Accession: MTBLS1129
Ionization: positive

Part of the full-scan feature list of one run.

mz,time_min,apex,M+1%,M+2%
480.495,2.93,3.9e3,58,-
480.744,2.93,3.6e3,-,-
505.265,2.93,3.6e3,-,-
640.322,2.93,3.4e3,91,-
738.366,2.93,3.2e3,74,-
173.929,2.93,3.0e3,-,-
564.320,2.94,1.0e4,60,-
604.320,2.94,9.4e3,24,-
604.646,2.94,9.1e3,-,-
484.551,2.94,3.3e3,73,-
271.916,2.94,3.0e3,-,-
474.975,2.94,1.4e4,50,-
632.960,2.94,1.3e4,93,-
475.226,2.94,1.3e4,-,-
528.789,2.94,5.0e3,43,-
604.984,2.94,4.1e3,55,-
707.852,2.94,4.1e3,-,-
301.075,2.94,3.2e3,-,-
475.726,2.94,3.2e3,-,-
610.846,2.95,1.2e4,62,-
514.803,2.95,8.1e3,67,-
471.903,2.95,6.7e3,85,-
441.269,2.95,4.7e3,-,-
621.834,2.95,4.4e3,71,-
645.610,2.95,3.7e3,77,-
693.642,2.95,3.7e3,114,-
484.713,2.95,3.0e3,56,-
520.484,2.95,3.0e3,-,-
218.977,2.95,3.0e3,-,-
753.157,2.95,2.7e3,-,-
502.276,2.95,2.5e3,52,-
495.219,2.95,2.5e3,95,-
371.668,2.95,2.4e3,-,-
579.923,2.95,5.5e3,90,-
412.884,2.95,4.6e3,-,-
602.528,2.95,4.4e3,-,-
602.729,2.95,4.1e3,-,-
618.824,2.95,3.6e3,63,-
661.317,2.95,3.4e3,52,-
602.328,2.95,3.1e3,-,-
520.736,2.95,3.1e3,55,-
145.001,2.95,2.7e3,-,-
709.839,2.95,2.5e3,69,-
502.443,2.95,2.5e3,-,-
272.933,2.96,9.8e3,-,-
537.803,2.96,9.4e3,56,-
648.332,2.96,6.0e3,94,-
579.916,2.96,5.2e3,94,-
503.764,2.96,3.9e3,66,-
755.663,2.96,3.1e3,128,-
567.251,2.96,5.7e3,38,-
566.997,2.96,4.6e3,97,-
685.355,2.97,4.2e3,71,-
575.807,2.97,2.7e3,-,-
569.314,2.97,1.1e4,20,-
616.506,2.97,8.1e3,27,-
766.634,2.97,6.2e3,65,-
514.094,2.97,4.3e3,47,-
780.111,2.97,4.1e3,71,-
244.216,2.97,3.9e3,-,-
776.123,2.97,3.5e3,58,-
776.375,2.97,3.3e3,-,-
779.868,2.97,3.2e3,123,-
713.748,2.97,2.9e3,-,-
624.496,2.97,2.9e3,-,-
322.720,2.97,2.6e3,-,-
770.881,2.98,1.4e4,10,-
616.707,2.98,1.3e4,-,-
609.720,2.98,1.3e4,-,-
616.908,2.98,1.2e4,-,-
770.376,2.98,8.6e3,53,-
617.108,2.98,8.1e3,-,-
617.304,2.98,4.8e3,-,-
780.117,2.98,4.6e3,64,-
613.307,2.98,4.0e3,-,-
766.389,2.98,3.6e3,143,-
624.299,2.98,3.4e3,-,-
618.086,2.98,3.2e3,51,-
613.511,2.98,3.1e3,-,-
613.715,2.98,2.8e3,-,-
785.856,2.98,2.6e3,-,-
513.927,2.98,2.4e3,133,-
633.823,2.98,2.8e3,79,-
242.002,2.98,2.6e3,-,-
837.104,2.99,1.5e4,134,-
637.819,2.99,1.2e4,-,-
628.834,2.99,1.2e4,-,-
459.981,2.99,1.1e4,-,-
637.570,2.99,8.6e3,97,-
652.686,2.99,7.9e3,106,-
510.459,2.99,5.5e3,-,-
849.752,2.99,4.4e3,126,-
641.637,2.99,4.2e3,92,-
917.449,2.99,4.0e3,103,-
510.659,2.99,4.0e3,-,-
510.261,2.99,3.6e3,-,-
543.349,2.99,2.7e3,-,-
647.305,2.99,2.7e3,-,-
523.930,2.99,2.7e3,-,-
510.858,2.99,2.5e3,-,-
468.715,3.00,6.1e3,-,-
468.966,3.00,6.0e3,-,-
624.617,3.00,5.2e3,102,-
575.302,3.00,4.7e3,99,-
638.320,3.00,3.9e3,-,-
437.252,3.00,3.4e3,35,-
236.999,3.00,3.3e3,-,-
381.849,3.00,3.1e3,-,-
725.341,3.00,2.7e3,-,-
583.332,3.01,4.3e3,-,-
680.361,3.01,3.5e3,71,-
183.186,3.01,3.1e3,-,-
583.076,3.01,2.8e3,114,-
572.271,3.01,2.8e3,80,-
828.726,3.01,2.7e3,-,-
331.091,3.01,7.8e3,-,-
743.146,3.01,3.5e3,-,-
743.348,3.01,2.7e3,-,-
619.291,3.01,2.7e3,63,-
280.101,3.02,1.1e4,-,-
809.432,3.02,1.1e4,73,-
552.610,3.02,6.4e3,80,-
742.946,3.02,5.1e3,-,-
742.745,3.02,4.4e3,-,-
507.772,3.02,4.0e3,85,-
410.853,3.02,3.9e3,65,-
608.713,3.02,2.7e3,-,-
553.616,3.02,2.5e3,-,-
414.709,3.02,2.4e3,-,-
482.215,3.03,1.2e4,74,-
955.390,3.03,5.9e3,88,-
710.165,3.03,5.2e3,-,-
709.998,3.03,4.8e3,85,-
851.989,3.03,4.2e3,-,-
361.913,3.03,4.0e3,-,-
650.249,3.03,3.5e3,65,-
852.194,3.03,3.3e3,-,-
710.494,3.03,3.3e3,-,-
692.382,3.03,3.3e3,97,-
362.166,3.03,3.0e3,-,-
863.695,3.03,3.0e3,-,-
496.277,3.03,3.0e3,72,-
656.756,3.03,2.8e3,-,-
508.026,3.03,2.6e3,-,-
851.793,3.03,2.6e3,-,-
852.397,3.03,2.6e3,-,-
375.520,3.03,2.5e3,-,-
543.801,3.03,1.3e4,63,-
692.636,3.03,4.7e3,50,-
753.876,3.03,4.3e3,48,-
740.842,3.03,4.2e3,203,-
496.947,3.03,3.2e3,-,-
646.173,3.03,2.4e3,-,-
616.804,3.04,1.4e4,54,-
624.788,3.04,8.9e3,69,-
613.339,3.04,7.7e3,-,-
553.950,3.04,7.1e3,100,-
889.406,3.04,5.4e3,-,-
422.182,3.04,5.3e3,68,-
667.278,3.04,5.2e3,57,-
396.884,3.04,4.5e3,59,-
635.578,3.04,4.5e3,-,-
889.001,3.04,4.3e3,30,-
404.208,3.04,4.0e3,79,-
167.549,3.04,3.5e3,-,-
619.809,3.04,3.4e3,-,-
670.282,3.04,3.3e3,67,-
753.706,3.04,2.9e3,103,-
971.635,3.04,2.9e3,-,-
809.699,3.04,2.7e3,217,-
652.359,3.04,2.6e3,-,-
453.674,3.04,2.4e3,-,-
741.007,3.04,5.9e3,143,-
889.204,3.04,5.9e3,-,-
635.437,3.04,5.1e3,-,-
472.771,3.04,5.0e3,63,-
635.290,3.04,3.8e3,-,-
889.606,3.04,3.8e3,-,-
646.323,3.04,3.0e3,-,-
830.423,3.04,2.8e3,74,-
485.580,3.05,5.0e3,64,-
809.865,3.05,4.6e3,122,-
694.602,3.05,4.1e3,-,-
694.460,3.05,3.7e3,-,-
971.838,3.05,3.7e3,-,-
972.232,3.05,3.0e3,-,-
635.721,3.05,2.9e3,-,-
635.863,3.05,2.8e3,-,-
727.864,3.05,2.5e3,82,-
888.802,3.05,2.4e3,-,-
565.271,3.05,7.2e3,72,-
972.033,3.05,3.5e3,-,-
694.317,3.05,2.7e3,-,-
694.742,3.06,3.5e3,-,-
520.268,3.06,3.4e3,81,-
720.750,3.06,2.6e3,-,-
840.706,3.06,2.6e3,-,-
695.718,3.06,2.5e3,-,-
695.519,3.06,2.5e3,-,-
572.309,3.06,8.2e3,71,-
540.542,3.06,7.6e3,-,-
721.039,3.06,6.7e3,-,-
721.324,3.06,6.5e3,-,-
721.181,3.06,6.4e3,-,-
840.879,3.06,5.5e3,136,-
720.895,3.06,5.0e3,-,-
719.384,3.07,9.1e3,115,-
841.042,3.07,7.1e3,78,-
701.858,3.07,2.8e3,81,-
732.378,3.07,2.7e3,-,-
530.998,3.08,3.8e3,51,-
721.466,3.08,3.8e3,-,-
597.285,3.08,3.7e3,-,-
549.530,3.08,3.1e3,-,-
733.945,3.08,2.9e3,-,-
549.275,3.08,2.7e3,75,-
771.160,3.08,4.7e3,-,-
597.081,3.08,4.6e3,-,-
530.750,3.08,4.0e3,75,-
571.263,3.08,2.9e3,53,-
746.096,3.08,2.6e3,-,-
597.483,3.08,2.6e3,-,-
771.568,3.08,2.5e3,-,-
722.121,3.09,1.0e4,57,-
721.869,3.09,6.2e3,40,-
770.958,3.09,4.8e3,-,-
625.280,3.09,3.6e3,-,-
771.362,3.09,3.5e3,-,-
963.447,3.09,2.8e3,85,-
491.942,3.09,2.8e3,-,-
731.604,3.09,2.6e3,-,-
963.689,3.09,2.4e3,-,-
757.103,3.09,1.4e4,-,-
556.989,3.09,1.1e4,97,-
722.374,3.09,8.9e3,-,-
605.682,3.09,8.8e3,-,-
606.302,3.09,8.5e3,59,-
455.227,3.09,6.6e3,52,-
633.261,3.09,4.3e3,59,-
766.587,3.09,3.9e3,-,-
422.510,3.09,3.5e3,66,-
834.978,3.09,3.1e3,90,-
569.638,3.09,2.9e3,82,-
447.244,3.09,2.8e3,48,-
613.476,3.09,2.6e3,-,-
404.534,3.09,2.6e3,84,-
756.853,3.10,1.4e4,62,-
614.288,3.10,1.4e4,60,-
756.600,3.10,8.9e3,61,-
605.688,3.10,8.4e3,-,-
605.885,3.10,7.7e3,-,-
606.085,3.10,6.5e3,-,-
605.485,3.10,5.8e3,31,-
303.820,3.10,5.3e3,53,-
596.066,3.10,4.6e3,86,-
766.336,3.10,3.7e3,-,-
794.421,3.10,3.3e3,121,-
708.690,3.10,2.9e3,111,-
230.889,3.10,2.4e3,-,-
657.384,3.10,7.9e3,30,-
282.903,3.10,3.5e3,-,-
271.916,3.10,3.2e3,-,-
154.004,3.10,2.8e3,-,-
257.975,3.11,8.5e3,-,-
539.301,3.11,4.1e3,76,-
631.516,3.11,2.6e3,113,-
643.298,3.11,1.4e4,-,-
642.697,3.11,1.3e4,33,-
803.116,3.11,1.2e4,70,-
643.496,3.11,7.6e3,-,-
629.298,3.11,6.6e3,73,-
348.173,3.11,5.3e3,-,-
812.852,3.11,4.7e3,83,-
650.687,3.11,4.4e3,-,-
650.489,3.11,4.4e3,-,-
650.890,3.11,3.5e3,-,-
812.607,3.11,3.1e3,152,-
631.769,3.11,3.1e3,-,-
650.284,3.11,2.7e3,-,-
536.569,3.12,1.1e4,88,-
402.679,3.12,5.5e3,45,-
402.932,3.12,4.2e3,-,-
761.798,3.12,3.5e3,-,-
686.572,3.12,3.2e3,91,-
640.325,3.12,2.7e3,-,-
608.354,3.12,2.5e3,60,-
694.628,3.12,2.5e3,-,-
675.349,3.12,7.3e3,53,-
675.096,3.12,5.3e3,106,-
666.828,3.12,4.1e3,-,-
762.083,3.12,3.9e3,-,-
686.827,3.12,3.4e3,-,-
666.949,3.12,3.2e3,-,-
666.580,3.12,3.0e3,-,-
899.793,3.12,3.0e3,136,-
684.833,3.12,2.9e3,-,-
888.598,3.12,2.7e3,82,-
761.655,3.12,2.6e3,-,-
481.753,3.12,2.6e3,61,-
326.826,3.13,5.1e3,54,-
666.700,3.13,3.5e3,-,-
940.514,3.13,3.3e3,59,-
680.359,3.13,3.0e3,59,-
684.583,3.13,2.6e3,90,-
489.733,3.13,5.9e3,64,-
761.947,3.13,3.7e3,-,-
521.284,3.13,3.6e3,55,-
241.999,3.13,2.5e3,-,-
249.918,3.14,2.6e3,-,-
696.437,3.14,1.2e4,35,-
497.728,3.14,5.0e3,60,-
701.387,3.14,4.8e3,-,-
717.343,3.15,9.6e3,84,-
713.422,3.15,4.9e3,35,-
561.307,3.15,3.8e3,30,-
551.301,3.15,2.7e3,59,-
229.139,3.15,1.2e4,14,-
491.216,3.15,3.4e3,-,-
659.660,3.15,3.4e3,110,-
173.079,3.15,3.3e3,-,-
723.674,3.16,1.2e4,103,-
471.922,3.16,1.1e4,57,-
543.261,3.16,9.2e3,-,-
718.687,3.16,8.6e3,66,-
472.172,3.16,8.4e3,31,-
942.828,3.16,7.9e3,93,-
603.593,3.16,7.9e3,95,-
934.847,3.16,7.8e3,88,-
543.011,3.16,7.8e3,76,-
623.566,3.16,7.1e3,102,-
217.107,3.16,6.9e3,-,-
641.538,3.16,6.3e3,93,-
736.322,3.16,5.6e3,67,-
636.216,3.16,3.9e3,97,-
621.567,3.16,3.8e3,87,-
301.069,3.16,3.3e3,-,-
961.804,3.16,3.2e3,84,-
467.928,3.16,3.0e3,81,-
931.846,3.16,2.9e3,91,-
627.295,3.16,2.9e3,93,-
719.364,3.16,2.9e3,-,-
731.001,3.16,2.8e3,127,-
258.130,3.16,2.8e3,-,-
612.252,3.16,2.7e3,-,-
552.499,3.16,2.6e3,72,-
654.190,3.16,2.5e3,88,-
905.194,3.16,2.4e3,-,-
610.917,3.16,1.3e4,87,-
627.542,3.16,3.8e3,-,-
953.817,3.16,3.4e3,107,-
552.747,3.16,3.2e3,41,-
926.860,3.16,2.7e3,84,-
543.762,3.16,2.7e3,-,-
674.060,3.17,4.8e3,74,-
742.894,3.17,3.2e3,90,-
559.488,3.17,2.8e3,-,-
468.177,3.17,2.8e3,52,-
898.421,3.17,2.7e3,-,-
495.600,3.17,7.0e3,85,-
610.515,3.17,5.3e3,-,-
920.867,3.17,4.7e3,87,-
762.889,3.17,4.6e3,63,-
610.714,3.17,4.3e3,-,-
236.999,3.17,3.0e3,-,-
931.856,3.17,3.0e3,88,-
145.001,3.17,2.6e3,-,-
241.105,3.18,4.4e3,-,-
610.314,3.18,3.7e3,-,-
762.640,3.18,2.7e3,126,-
245.914,3.19,2.7e3,-,-
740.459,3.19,8.6e3,-,-
800.413,3.19,3.4e3,77,-
370.733,3.19,3.2e3,-,-
745.416,3.19,2.7e3,-,-
546.595,3.19,2.7e3,-,-
619.696,3.20,3.3e3,-,-
188.069,3.20,2.6e3,-,-
619.898,3.20,2.5e3,-,-
219.896,3.20,2.7e3,-,-
739.761,3.21,5.3e3,120,-
711.723,3.21,3.5e3,-,-
503.244,3.21,1.3e4,66,-
503.497,3.21,1.3e4,-,-
670.658,3.21,1.3e4,107,-
764.377,3.21,4.9e3,134,-
742.392,3.21,3.7e3,106,-
561.544,3.21,3.6e3,-,-
551.806,3.21,3.6e3,-,-
551.557,3.21,3.1e3,78,-
512.981,3.21,3.0e3,-,-
684.357,3.21,2.7e3,-,-
219.899,3.21,2.4e3,-,-
548.791,3.22,6.9e3,60,-
271.117,3.22,5.0e3,-,-
282.907,3.22,4.0e3,-,-
747.716,3.22,3.3e3,151,-
236.995,3.22,3.1e3,-,-
271.916,3.22,3.0e3,-,-
683.303,3.22,2.9e3,119,-
512.731,3.22,2.4e3,85,-
